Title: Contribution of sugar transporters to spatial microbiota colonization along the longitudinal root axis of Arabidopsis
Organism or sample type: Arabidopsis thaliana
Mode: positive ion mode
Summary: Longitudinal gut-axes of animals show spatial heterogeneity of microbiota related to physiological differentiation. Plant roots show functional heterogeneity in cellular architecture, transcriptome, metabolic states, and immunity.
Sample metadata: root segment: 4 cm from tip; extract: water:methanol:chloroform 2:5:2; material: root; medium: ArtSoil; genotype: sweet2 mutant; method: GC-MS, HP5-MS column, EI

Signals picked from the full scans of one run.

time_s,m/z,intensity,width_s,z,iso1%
1373,359.0,1.4e3,2,-,-
1376,67.0,2.1e3,86,-,-
1383,297.1,9.5e3,2,1,27
1388,125.1,1.5e3,2,-,-
1392,297.1,3.6e3,2,1,30
1393,232.0,1.7e3,2,-,-
1393,165.0,2.6e3,109,-,-
1399,175.0,1.8e3,4,-,-
1399,121.1,3.5e3,3,-,-
1399,161.0,2.6e3,3,-,-
1399,160.1,1.7e3,2,-,-
1399,203.0,1.6e3,4,-,-
1399,129.0,8.8e3,3,-,-
1399,95.1,3.9e3,4,-,-
1399,107.0,3.2e3,2,-,-
1399,159.0,2.7e3,3,-,-
1399,342.1,2.6e3,4,-,-
1399,130.0,2.3e3,3,-,-
1399,93.0,2.0e3,3,-,-
1399,120.0,1.7e3,3,-,-
1399,181.0,1.5e3,3,-,-
1399,199.1,1.2e3,2,-,-
1399,343.3,7.6e3,2,1,34
1399,382.3,6.4e3,2,1,36
1399,367.3,3.6e3,2,1,28
1399,472.4,2.8e3,2,1,46
1399,67.0,2.5e3,5,-,-
1399,143.0,2.2e3,2,-,-
1399,261.2,1.9e3,2,-,-
1399,315.1,1.6e3,3,-,-
1399,146.0,1.6e3,1,-,-
1399,173.0,1.5e3,3,-,-
1400,145.0,3.1e3,3,-,-
1400,213.1,1.9e3,2,-,-
1400,157.0,1.5e3,5,-,-
1400,155.0,1.4e3,4,-,-
1400,157.9,1.2e3,13,-,-
1400,109.0,2.7e3,4,-,-
1400,232.0,2.2e3,2,-,-
1400,233.1,1.3e3,3,-,-
1400,243.0,1.2e3,3,-,-
1400,257.1,2.7e3,3,-,-
1401,258.1,2.4e3,2,-,-
1401,361.1,1.6e3,3,-,-
1403,154.0,1.4e3,53,-,-
1404,204.1,3.3e3,9,-,-
1405,239.1,2.3e3,4,-,-
1409,116.0,1.3e3,6,-,-
1411,120.0,1.7e3,3,-,-
1411,159.1,3.6e3,2,-,-
1411,213.1,2.5e3,2,-,-
1411,139.1,2.3e3,2,-,-
1411,157.0,1.9e3,4,-,-
1411,169.0,1.5e3,5,-,-
1411,243.1,1.3e3,2,-,-
1411,155.0,1.2e3,4,-,-
1411,160.0,1.2e3,2,-,-
1411,83.1,9.9e3,2,-,-
1411,129.0,8.1e3,2,-,-
1411,255.1,6.8e3,3,1,28
1411,97.0,4.4e3,67,-,-
1411,484.5,4.2e3,2,-,-
1411,145.1,3.1e3,2,-,-
1411,143.0,1.8e3,2,-,-
1411,215.1,1.7e3,3,-,-
1411,173.0,1.4e3,3,-,-
1411,81.0,4.7e3,3,-,-
1411,107.0,3.0e3,2,-,-
1411,93.0,2.5e3,3,-,-
1411,121.0,2.4e3,3,-,-
1411,351.3,2.0e3,2,-,-
1411,379.3,1.9e3,2,-,-
1411,84.1,1.8e3,4,-,-
1411,158.0,1.7e3,4,-,-
1411,271.1,1.4e3,4,-,-
1411,394.4,4.4e3,2,1,35
1411,137.1,1.5e3,5,-,-
1412,485.4,1.9e3,2,1,33
1412,146.0,1.4e3,2,-,-
1414,315.0,1.4e3,37,-,-
1420,395.1,1.2e3,2,1,29
1420,361.1,2.8e3,3,-,-
1420,451.2,1.5e3,2,-,-
1420,393.1,5.2e3,2,-,-
1420,450.2,3.1e3,2,-,-
1420,169.0,2.2e3,3,-,-
1420,362.1,1.6e3,3,-,-
1420,243.0,1.4e3,3,-,-
1420,157.1,1.2e3,3,-,-
1421,321.1,2.9e3,2,1,35
1421,394.1,2.4e3,2,-,-
1421,232.0,1.8e3,2,-,-
1421,271.0,1.5e3,3,-,-
1422,403.0,2.1e3,3,-,-
1422,433.1,1.2e3,2,1,31
1422,401.0,4.1e3,2,1,42
1422,324.9,2.9e3,3,1,35
1422,417.0,1.5e3,3,-,-
1422,503.2,8.8e3,3,-,-
1422,267.0,7.9e3,3,-,-
1422,415.0,4.0e3,3,1,44
1422,505.1,3.6e3,3,1,36
1422,205.0,2.8e3,6,-,-
1422,279.0,2.7e3,2,-,-
1422,145.0,2.2e3,3,-,-
1422,413.0,1.3e3,2,-,-
1422,489.0,1.2e3,3,1,39
1422,369.1,7.0e3,3,1,38
1422,504.1,5.0e3,3,-,-
1422,343.0,3.6e3,4,-,-
1422,280.1,1.7e3,2,-,-
1422,399.0,1.7e3,3,-,-
1422,460.9,1.5e3,2,-,-
1422,285.1,1.4e3,3,-,-
1422,475.0,1.3e3,2,1,42
1423,339.0,1.9e3,3,-,-
1425,82.0,1.6e3,17,-,-
1434,194.0,1.4e3,26,-,-
1434,178.0,1.9e3,3,-,-
1434,98.0,1.2e3,10,-,-
1435,179.0,2.8e3,4,-,-
1435,181.0,2.0e3,3,-,-
1435,61.0,1.6e3,6,-,-
1435,250.0,1.3e3,3,-,-
1435,170.0,1.2e3,2,-,-
1435,173.1,7.0e3,2,-,-
1435,111.1,6.3e3,3,-,-
1435,83.1,5.7e3,3,-,-
1435,162.1,3.8e3,2,-,-
1435,165.1,3.8e3,4,-,-
1435,122.0,3.3e3,2,-,-
1435,171.1,3.0e3,2,-,-
1435,110.1,2.5e3,3,-,-
1435,164.0,2.2e3,3,-,-
1435,234.1,1.9e3,2,-,-
1435,88.9,1.8e3,8,-,-
1435,72.1,1.7e3,4,-,-
1435,200.1,1.6e3,2,-,-
1435,182.0,1.5e3,2,-,-
1435,112.0,1.3e3,4,-,-
1435,186.1,1.3e3,2,-,-
1435,163.1,9.9e3,3,-,-
1435,217.1,9.9e3,3,1,24
1435,143.1,9.3e3,2,-,-
1435,275.2,9.3e3,2,-,-
1435,130.1,9.2e3,3,-,-
1435,71.1,9.0e3,3,-,-
1435,85.1,8.7e3,2,-,-
1435,93.0,8.5e3,2,-,-
1435,123.1,6.1e3,2,1,18
1435,117.0,5.6e3,3,-,-
1435,203.1,5.5e3,3,-,-
1435,329.2,5.1e3,3,1,29
1435,157.1,4.9e3,2,-,-
1435,189.1,4.5e3,3,-,-
1435,132.0,3.9e3,3,-,-
1435,187.1,3.5e3,2,-,-
1435,185.1,3.2e3,2,-,-
1435,99.0,3.1e3,3,-,-
1435,151.0,2.9e3,3,-,-
1435,156.0,2.6e3,3,-,-
1435,169.1,2.5e3,3,-,-
1435,113.1,2.4e3,3,-,-
1435,214.1,2.3e3,2,-,-
1435,235.1,2.3e3,2,-,-
1435,231.1,2.2e3,2,-,-
1435,241.1,2.2e3,2,-,-
1435,368.3,2.0e3,2,-,-
1435,233.1,2.0e3,3,-,-
1435,288.2,1.8e3,2,-,-
1435,92.0,1.7e3,3,-,-
1435,216.1,1.7e3,3,-,-
1435,84.0,1.7e3,3,-,-
1435,211.0,1.6e3,4,-,-
1435,172.0,1.6e3,3,-,-
1435,395.3,1.5e3,2,-,-
1435,304.2,1.5e3,2,-,-
1435,367.3,1.4e3,2,-,-
1435,105.0,1.0e4,2,-,-
1435,160.1,9.2e3,2,-,-
1435,91.0,8.6e3,2,-,-
1435,213.1,8.0e3,2,-,-
1435,120.1,7.9e3,3,-,-
1435,97.0,7.7e3,3,-,-
1435,146.1,6.2e3,3,-,-
1435,471.4,5.9e3,2,1,40
1435,155.1,5.5e3,2,-,-
1435,175.1,5.5e3,3,-,-
1435,215.2,5.0e3,3,-,-
1435,67.0,4.8e3,3,-,-
1435,137.1,4.6e3,2,-,-
1435,125.1,4.2e3,3,-,-
1435,201.1,4.0e3,2,-,-
1435,199.1,3.9e3,2,-,-
1435,247.2,3.7e3,2,-,-
1435,259.2,3.4e3,2,1,26
1435,158.1,3.4e3,3,-,-
1435,106.1,3.4e3,3,-,-
1435,144.0,3.3e3,2,-,-
1435,197.0,3.1e3,3,-,-
